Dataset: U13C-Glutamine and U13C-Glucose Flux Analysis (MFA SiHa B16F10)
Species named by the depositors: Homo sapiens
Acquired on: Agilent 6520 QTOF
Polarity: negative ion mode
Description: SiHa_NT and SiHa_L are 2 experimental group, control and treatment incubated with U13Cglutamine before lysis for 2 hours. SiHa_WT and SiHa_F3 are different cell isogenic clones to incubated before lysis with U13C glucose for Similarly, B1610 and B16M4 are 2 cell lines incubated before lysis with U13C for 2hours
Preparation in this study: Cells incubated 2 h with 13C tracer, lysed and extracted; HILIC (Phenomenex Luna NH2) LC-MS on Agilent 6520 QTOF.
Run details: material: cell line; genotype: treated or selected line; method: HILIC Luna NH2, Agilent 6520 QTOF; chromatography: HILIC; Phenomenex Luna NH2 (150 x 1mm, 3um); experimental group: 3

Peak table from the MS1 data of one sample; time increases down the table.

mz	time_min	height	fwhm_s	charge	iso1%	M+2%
919.522	29.70	2.6e3	90	-	-	-
312.905	29.74	2.0e3	15	-	-	-
345.013	29.74	1.3e3	29	-	-	-
490.801	29.74	1.1e3	44	-	-	-
264.008	29.75	2.2e3	30	-	-	-
380.972	29.77	1.2e3	75	-	-	-
318.149	29.79	1.6e3	131	-	-	-
494.955	29.79	1.3e3	10	-	-	-
176.926	29.80	1.3e3	26	-	-	-
291.100	29.84	1.5e3	23	-	-	-
270.936	29.85	1.1e3	10	-	-	-
288.911	29.89	1.8e3	44	-	-	-
806.989	29.89	1.4e3	248	-	-	-
196.995	29.89	1.3e3	61	-	-	-
194.936	29.90	2.9e3	8	-	-	-
334.145	29.90	1.4e3	99	-	-	-
259.923	29.94	1.6e3	30	-	-	-
380.906	29.95	1.8e3	50	-	-	-
920.523	29.97	1.5e3	83	1	54	-
357.997	29.97	1.3e3	51	-	-	-
155.061	29.97	1.2e3	17	-	-	-
793.309	30.00	2.9e3	57	-	-	-
413.877	30.00	1.6e3	8	-	-	-
196.905	30.00	1.4e3	15	-	-	-
211.077	30.05	2.4e3	14	-	-	-
192.072	30.07	1.2e3	9	-	-	-
795.312	30.09	1.2e3	65	1	47	-
334.142	30.10	1.3e3	15	-	-	-
355.999	30.10	1.3e3	163	-	-	-
272.881	30.15	1.3e3	8	-	-	-
413.870	30.17	1.3e3	18	-	-	-
345.014	30.17	1.3e3	42	-	-	-
494.946	30.17	1.2e3	76	-	-	-
211.080	30.19	2.3e3	8	-	-	-
829.287	30.19	1.6e3	45	-	-	-
465.122	30.19	1.5e3	12	-	-	-
794.311	30.20	2.2e3	48	-	-	-
297.030	30.20	1.3e3	141	-	-	-
249.029	30.22	1.8e3	31	-	-	-
272.102	30.22	1.4e3	43	-	-	-
312.907	30.24	1.5e3	11	-	-	-
285.047	30.25	3.1e3	18	-	-	-
264.008	30.25	2.0e3	18	-	-	-
334.145	30.29	1.3e3	30	-	-	-
353.858	30.29	1.1e3	56	-	-	-
325.030	30.30	2.0e3	65	-	-	-
870.621	30.34	2.0e3	61	-	-	-
753.562	30.39	1.9e3	164	-	-	-
871.648	30.39	1.1e3	13	-	-	-
249.028	30.40	1.7e3	9	-	-	-
192.902	30.42	1.4e3	16	-	-	-
291.096	30.44	1.4e3	28	-	-	-
415.874	30.45	1.6e3	44	-	-	-
332.270	30.47	1.3e3	86	-	-	-
196.992	30.47	1.1e3	7	-	-	-
155.061	30.49	1.1e3	131	-	-	-
194.935	30.50	3.1e3	8	-	-	-
168.964	30.52	1.2e3	38	-	-	-
234.924	30.54	2.3e3	31	-	-	-
264.009	30.54	1.6e3	6	-	-	-
983.008	30.55	1.3e3	12	-	-	-
844.607	30.57	3.2e3	68	-	-	-
500.837	30.57	1.5e3	10	-	-	-
120.037	30.57	1.2e3	25	-	-	-
771.573	30.60	2.4e3	141	-	-	-
288.911	30.60	1.8e3	43	-	-	-
263.100	30.60	1.1e3	14	-	-	-
249.030	30.62	2.0e3	5	-	-	-
259.922	30.64	1.4e3	51	-	-	-
194.935	30.65	3.1e3	4	-	-	-
443.134	30.65	1.3e3	22	-	-	-
439.875	30.65	1.3e3	23	-	-	-
264.008	30.67	1.7e3	181	-	-	-
294.891	30.69	2.0e3	33	-	-	-
820.591	30.70	1.6e3	119	-	-	-
202.054	30.70	1.2e3	150	-	-	-
272.882	30.70	1.1e3	33	-	-	-
211.078	30.72	2.7e3	142	-	-	-
845.613	30.72	1.7e3	61	-	-	-
873.656	30.72	1.3e3	102	-	-	-
318.890	30.74	2.0e3	6	-	-	-
752.560	30.75	3.6e3	160	-	-	-
157.124	30.75	1.5e3	125	-	-	-
465.147	30.75	1.4e3	9	-	-	-
880.023	30.77	1.2e3	15	-	-	-
194.905	30.79	3.3e3	14	-	-	-
196.906	30.79	1.5e3	27	-	-	-
871.671	30.79	1.4e3	14	-	-	-
367.243	30.80	1.4e3	93	1	33	-
249.030	30.82	2.2e3	5	-	-	-
439.877	30.84	1.5e3	74	-	-	-
254.905	30.84	1.2e3	38	-	-	-
599.236	30.85	1.1e3	39	-	-	-
330.996	30.87	1.1e3	21	-	-	-
339.895	30.89	1.3e3	11	-	-	-
772.579	30.89	1.2e3	149	-	-	-
194.936	30.90	2.8e3	12	-	-	-
357.997	30.92	1.4e3	125	-	-	-
457.832	30.94	1.3e3	27	-	-	-
277.121	30.94	1.1e3	55	-	-	-
